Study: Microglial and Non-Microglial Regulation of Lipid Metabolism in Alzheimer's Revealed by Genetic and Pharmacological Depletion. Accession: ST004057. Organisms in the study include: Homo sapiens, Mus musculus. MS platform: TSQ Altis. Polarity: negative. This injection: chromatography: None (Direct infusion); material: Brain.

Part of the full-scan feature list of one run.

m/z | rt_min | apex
730.7 | 0.78 | 7.4e4
645.3 | 0.78 | 6.7e4
871.7 | 0.78 | 5.9e4
663.8 | 0.78 | 5.7e4
811.8 | 0.78 | 5.3e4
628.6 | 0.78 | 5.2e4
661.9 | 0.78 | 5.1e4
606.2 | 0.78 | 4.3e4
686.4 | 0.79 | 1.5e6
811.1 | 0.79 | 9.0e4
761.7 | 0.79 | 7.0e4
734.6 | 0.79 | 7.0e4
703.5 | 0.79 | 5.8e4
802.7 | 0.79 | 5.8e4
825.9 | 0.79 | 5.7e4
845.0 | 0.79 | 4.4e4
956.9 | 0.79 | 3.7e4
983.7 | 0.79 | 3.1e4
918.9 | 0.79 | 3.0e4
967.2 | 0.79 | 2.8e4
952.6 | 0.80 | 7.9e4
846.8 | 0.80 | 5.9e4
646.6 | 0.80 | 5.8e4
695.4 | 0.80 | 5.2e4
935.7 | 0.80 | 4.1e4
915.4 | 0.80 | 4.0e4
978.1 | 0.80 | 3.9e4
985.5 | 0.80 | 3.6e4
875.1 | 0.80 | 3.5e4
977.3 | 0.80 | 2.6e4
730.0 | 0.82 | 8.2e4
800.4 | 0.82 | 5.6e4
621.8 | 0.82 | 5.0e4
939.4 | 0.82 | 4.7e4
981.4 | 0.82 | 3.5e4
914.6 | 0.82 | 3.4e4
957.4 | 0.82 | 2.8e4
685.4 | 0.83 | 1.1e5
718.2 | 0.83 | 7.2e4
714.5 | 0.83 | 6.4e4
638.5 | 0.83 | 5.2e4
869.5 | 0.83 | 5.2e4
903.3 | 0.83 | 4.8e4
734.2 | 0.83 | 4.7e4
959.9 | 0.83 | 3.5e4
933.0 | 0.83 | 3.4e4
983.2 | 0.83 | 2.8e4
996.2 | 0.83 | 2.1e4
784.1 | 0.84 | 7.8e4
721.5 | 0.84 | 6.7e4
605.2 | 0.84 | 5.9e4
908.1 | 0.84 | 5.3e4
654.1 | 0.84 | 4.9e4
997.0 | 0.84 | 3.1e4
953.2 | 0.86 | 4.2e4
943.7 | 0.86 | 2.5e4
873.5 | 0.87 | 5.8e4
639.8 | 0.87 | 5.5e4
632.5 | 0.87 | 5.2e4
635.9 | 0.87 | 4.5e4
995.3 | 0.87 | 4.4e4
604.8 | 0.87 | 3.7e4
963.7 | 0.87 | 3.4e4
756.0 | 0.88 | 7.8e4
783.5 | 0.88 | 6.9e4
890.8 | 0.88 | 6.8e4
677.1 | 0.88 | 6.1e4
674.6 | 0.88 | 5.9e4
761.3 | 0.88 | 5.6e4
624.5 | 0.88 | 5.3e4
771.6 | 0.88 | 5.1e4
745.7 | 0.88 | 4.7e4
895.5 | 0.88 | 4.4e4
912.4 | 0.88 | 3.7e4
922.2 | 0.88 | 3.5e4
940.9 | 0.88 | 2.8e4
684.4 | 0.90 | 1.6e5
699.5 | 0.90 | 6.1e4
648.2 | 0.90 | 6.0e4
710.1 | 0.90 | 5.5e4
642.0 | 0.90 | 5.4e4
867.1 | 0.90 | 4.8e4
643.7 | 0.90 | 4.6e4
874.1 | 0.90 | 4.1e4
630.6 | 0.90 | 4.1e4
978.5 | 0.90 | 3.3e4
900.8 | 0.90 | 3.1e4
713.4 | 0.91 | 4.2e4
903.5 | 0.91 | 4.0e4
694.7 | 0.91 | 3.9e4
932.1 | 0.91 | 2.2e4
609.7 | 0.92 | 4.5e4
672.3 | 0.94 | 7.6e4
705.6 | 0.94 | 5.8e4
999.3 | 0.94 | 3.4e4
911.3 | 0.95 | 6.3e4
908.5 | 0.95 | 5.8e4
990.6 | 0.95 | 4.0e4
869.9 | 0.95 | 3.3e4
950.5 | 0.96 | 4.4e4
